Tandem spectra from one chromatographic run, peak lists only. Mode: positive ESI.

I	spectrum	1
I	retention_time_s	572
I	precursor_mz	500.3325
M/Z       INTENSITY
===================
90.9773   0.26
158.9632  0.33
159.9693  0.01
184.8894  0.16
185.8918  0.02
226.9518  0.21
252.8767  0.10
497.2770  0.01
500.3316  1.00

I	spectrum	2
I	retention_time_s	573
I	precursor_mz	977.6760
M/Z       INTENSITY
===================
226.9514  0.01
227.2037  0.01
977.6750  1.00

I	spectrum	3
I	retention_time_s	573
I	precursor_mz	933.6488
M/Z       INTENSITY
===================
933.6492  1.00

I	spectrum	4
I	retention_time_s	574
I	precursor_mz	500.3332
M/Z       INTENSITY
===================
90.9767   0.39
158.9639  1.00
184.8885  0.32
226.9510  0.69
252.8778  0.30
320.8642  0.06
497.3796  0.04
500.3352  0.14

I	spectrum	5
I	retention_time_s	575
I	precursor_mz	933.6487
M/Z       INTENSITY
===================
933.6490  1.00

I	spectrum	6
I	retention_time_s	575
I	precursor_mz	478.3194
M/Z       INTENSITY
===================
90.9774   1.00
158.9674  0.42
184.8878  0.96
208.8941  0.51
216.9205  0.49
478.3169  0.90

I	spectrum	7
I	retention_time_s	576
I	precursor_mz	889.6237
M/Z       INTENSITY
===================
889.6229  1.00

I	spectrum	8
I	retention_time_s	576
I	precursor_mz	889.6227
M/Z       INTENSITY
===================
889.6231  1.00

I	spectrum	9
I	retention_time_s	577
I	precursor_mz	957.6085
M/Z       INTENSITY
===================
226.9514  0.04
889.6224  1.00
890.6262  0.51
891.6303  0.16
892.6353  0.05
953.6919  0.08
954.6912  0.11
955.6958  0.03

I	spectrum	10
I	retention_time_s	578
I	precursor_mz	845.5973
M/Z       INTENSITY
===================
845.5972  1.00

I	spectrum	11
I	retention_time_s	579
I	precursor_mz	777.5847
M/Z       INTENSITY
===================
90.9760   0.02
158.9658  0.03
174.9534  0.05
184.8870  0.01
200.9520  0.15
216.9220  0.03
226.9510  0.07
232.9074  0.01
242.9418  0.02
310.9289  0.06
336.9263  0.07
368.8876  0.03
370.8869  0.02
376.8252  0.01
378.8173  0.02
378.9142  0.02
404.9100  0.01
436.8768  0.01
446.9062  0.01
497.3465  0.13
498.3526  0.03
743.4865  0.03
743.9990  0.02
774.5270  0.02
777.5858  1.00

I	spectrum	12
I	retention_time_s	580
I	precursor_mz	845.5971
M/Z       INTENSITY
===================
845.5969  1.00

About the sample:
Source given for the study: Marine Sediment
MS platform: impact
Study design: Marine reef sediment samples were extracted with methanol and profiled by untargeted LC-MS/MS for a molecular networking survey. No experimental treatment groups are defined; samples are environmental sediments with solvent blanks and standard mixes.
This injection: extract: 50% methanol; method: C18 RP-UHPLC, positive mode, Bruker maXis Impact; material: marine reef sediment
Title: SEED Sediment Samples Dec 2018
Accession: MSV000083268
